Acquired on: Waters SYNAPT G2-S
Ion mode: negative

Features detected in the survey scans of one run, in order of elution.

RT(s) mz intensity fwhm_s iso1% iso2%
344 273.043 1.0e3 24 - -
344 365.196 6.8e2 17 - -
344 491.157 3.7e2 28 - -
348 399.161 2.7e3 17 - -
348 471.184 2.6e3 37 - -
348 451.123 2.4e3 17 23 -
348 229.144 1.9e3 33 - -
348 417.211 1.7e3 24 - -
348 493.166 1.3e3 17 - -
348 447.185 1.1e3 41 - -
348 334.133 9.5e2 12 - -
348 386.172 8.2e2 15 - -
348 381.119 7.5e2 28 - -
348 275.090 6.4e2 32 - -
351 375.164 2.8e3 37 - -
351 289.067 2.3e3 20 - -
351 453.135 1.8e3 24 - -
351 353.086 1.5e3 25 - -
351 397.148 9.7e2 20 - -
356 373.147 7.5e2 25 - -
356 483.145 4.4e2 25 - -
356 523.213 3.9e2 37 - -
360 343.175 2.6e3 20 - -
360 253.107 9.5e2 17 - -
360 435.128 9.0e2 37 - -
360 215.037 7.0e2 37 - -
360 349.149 6.7e2 22 - -
364 429.138 2.8e3 17 - -
364 461.201 2.2e3 17 - -
364 398.127 7.1e2 29 - -
368 455.153 2.6e3 36 - -
368 259.154 2.5e3 49 - -
368 413.142 2.5e3 29 - -
368 507.147 2.1e3 13 - -
368 443.155 2.1e3 32 - -
368 419.190 1.3e3 17 - -
368 348.147 1.2e3 37 - -
368 477.135 9.8e2 34 - -
368 493.207 9.4e2 46 - -
368 465.136 5.8e2 33 - -
373 297.133 2.6e3 25 - -
373 456.161 2.5e3 12 - -
373 235.133 2.3e3 32 - -
373 336.147 2.2e3 16 - -
373 445.169 2.1e3 24 - -
373 247.074 2.1e3 25 - -
373 386.152 2.0e3 52 - -
373 457.169 1.6e3 25 - -
373 479.152 1.3e3 34 - -
373 331.117 8.7e2 34 - -
376 337.091 2.4e3 29 - -
376 257.175 2.2e3 34 - -
376 473.200 2.2e3 66 - -
376 497.236 1.4e3 63 - -
376 395.188 1.2e3 25 - -
376 319.120 1.1e3 24 - -
376 463.217 9.6e2 53 - -
376 346.131 7.3e2 52 - -
380 346.167 2.0e3 25 - -
380 360.183 1.5e3 16 - -
380 459.185 1.5e3 46 - -
380 309.132 1.4e3 29 - -
380 360.147 1.3e3 36 - -
385 423.164 2.2e3 42 - -
385 742.395 1.9e3 12 - -
385 487.215 1.5e3 33 - -
385 465.175 1.4e3 58 - -
385 397.185 1.4e3 12 - -
385 355.174 9.5e2 17 - -
385 543.240 7.2e2 20 - -
388 297.169 2.3e3 49 - -
388 499.214 2.2e3 49 - -
388 525.230 1.8e3 33 - -
388 459.202 1.7e3 25 - -
388 535.308 1.3e3 24 - -
388 279.122 1.3e3 49 - -
388 362.161 1.2e3 54 - -
388 547.213 1.1e3 34 - -
388 276.126 1.1e3 29 - -
393 295.153 2.6e3 29 - -
393 533.292 2.6e3 20 - -
393 489.231 1.4e3 25 - -
393 325.201 1.3e3 54 - -
393 348.184 9.6e2 34 - -
393 517.262 8.2e2 37 - -
393 448.225 7.3e2 41 - -
393 178.051 5.5e2 78 - -
397 211.133 2.6e3 46 - -
397 531.277 2.3e3 42 54 -
397 523.216 2.2e3 20 - -
397 267.159 1.9e3 25 - -
397 376.178 1.9e3 20 - -
397 373.185 1.9e3 24 - -
397 327.217 1.7e3 41 - -
397 374.162 1.0e3 29 - -
397 375.200 8.9e2 66 - -
402 387.237 2.3e3 29 - -
402 545.257 1.5e3 33 - -
402 237.149 1.3e3 78 - -
402 435.163 1.2e3 25 - -
402 477.267 1.1e3 61 - -
402 825.385 9.2e2 20 - -
402 287.185 8.9e2 41 - -
402 373.258 8.5e2 37 - -
405 397.146 2.2e3 16 - -
405 209.118 2.0e3 66 - -
405 309.170 1.5e3 61 - -
405 239.164 1.4e3 37 - -
405 475.253 1.3e3 53 - -
405 385.221 9.5e2 78 - -
405 283.191 8.4e2 54 - -
409 391.232 2.4e3 24 - -
409 281.620 1.1e3 29 - -
409 103.004 1.1e3 95 - -
409 281.175 9.7e2 111 - -
409 177.092 9.6e2 49 - -
409 383.205 7.3e2 24 - -
414 353.159 1.8e3 32 - -
414 519.316 1.7e3 36 - -
414 349.200 1.6e3 54 - -
414 311.185 1.4e3 53 - -
414 261.111 1.2e3 46 - -
414 371.242 9.7e2 71 - -
414 453.247 8.3e2 53 - -
414 313.201 7.6e2 53 - -
417 157.014 1.2e3 46 - -
417 553.261 1.1e3 25 - -
417 429.248 8.1e2 42 - -
417 441.246 7.9e2 46 - -
422 497.273 2.5e3 51 22 -
422 402.194 2.4e3 17 - -
422 401.216 1.7e3 32 - -
422 563.282 1.5e3 29 - -
422 279.159 1.1e3 42 - -
422 355.212 8.5e2 41 - -
426 283.155 2.5e3 17 - -
426 287.611 2.4e3 20 - -
426 499.252 1.9e3 41 31 -
426 341.195 1.7e3 66 - -
426 225.069 1.5e3 22 - -
426 379.193 1.4e3 24 - -
426 501.267 1.3e3 36 - -
426 351.217 9.2e2 57 - -
426 487.289 5.7e2 45 - -
431 399.184 2.4e3 16 - -
431 469.205 2.4e3 20 - -
431 540.289 1.7e3 25 - -
431 287.187 1.6e3 17 - -
431 246.065 1.4e3 20 - -
431 195.139 1.4e3 29 - -
431 543.277 1.2e3 37 - -
431 131.035 1.1e3 12 - -
431 393.226 8.3e2 37 - -
431 515.319 4.8e2 29 - -
434 343.175 2.6e3 24 - -
434 419.264 1.1e3 29 - -
434 455.263 8.5e2 40 - -
434 365.195 8.5e2 20 - -
434 443.265 7.3e2 45 - -
434 393.173 6.6e2 24 - -
434 239.578 4.1e2 24 - -
438 345.191 2.1e3 25 - -
438 433.243 2.0e3 29 - -
438 297.171 1.8e3 15 - -
438 471.110 1.6e3 37 27 -
438 369.226 1.5e3 42 - -
438 275.125 1.4e3 25 - -
438 352.167 1.1e3 17 - -
438 501.306 9.2e2 34 - -
438 431.265 8.1e2 32 - -
438 341.232 3.9e2 32 - -
443 351.163 2.7e3 66 - -
443 447.221 2.3e3 20 - -
443 457.242 2.0e3 37 - -
443 495.257 1.8e3 61 - -
443 333.192 1.7e3 29 - -
443 277.142 1.4e3 57 - -
443 265.144 1.3e3 28 - -
443 449.129 1.2e3 46 - -
443 321.169 6.1e2 25 - -
443 185.118 6.0e2 25 - -
446 307.154 1.7e3 21 - -
446 337.162 1.6e3 21 - -
446 481.279 1.5e3 32 38 -
446 433.278 1.2e3 12 - -
446 445.278 1.0e3 21 - -
446 503.320 8.5e2 28 - -
446 340.213 6.3e2 17 - -
446 258.055 5.1e2 21 - -
446 383.242 3.1e2 32 - -
451 467.225 2.2e3 28 - -
451 561.266 2.1e3 29 - -
451 353.197 1.4e3 61 - -
451 291.159 1.2e3 37 - -
451 381.191 5.9e2 25 - -
454 407.279 2.7e3 28 - -
454 493.241 2.2e3 61 32 29
454 328.158 1.6e3 17 - -
454 531.278 1.6e3 17 - -
454 479.264 1.4e3 32 - -
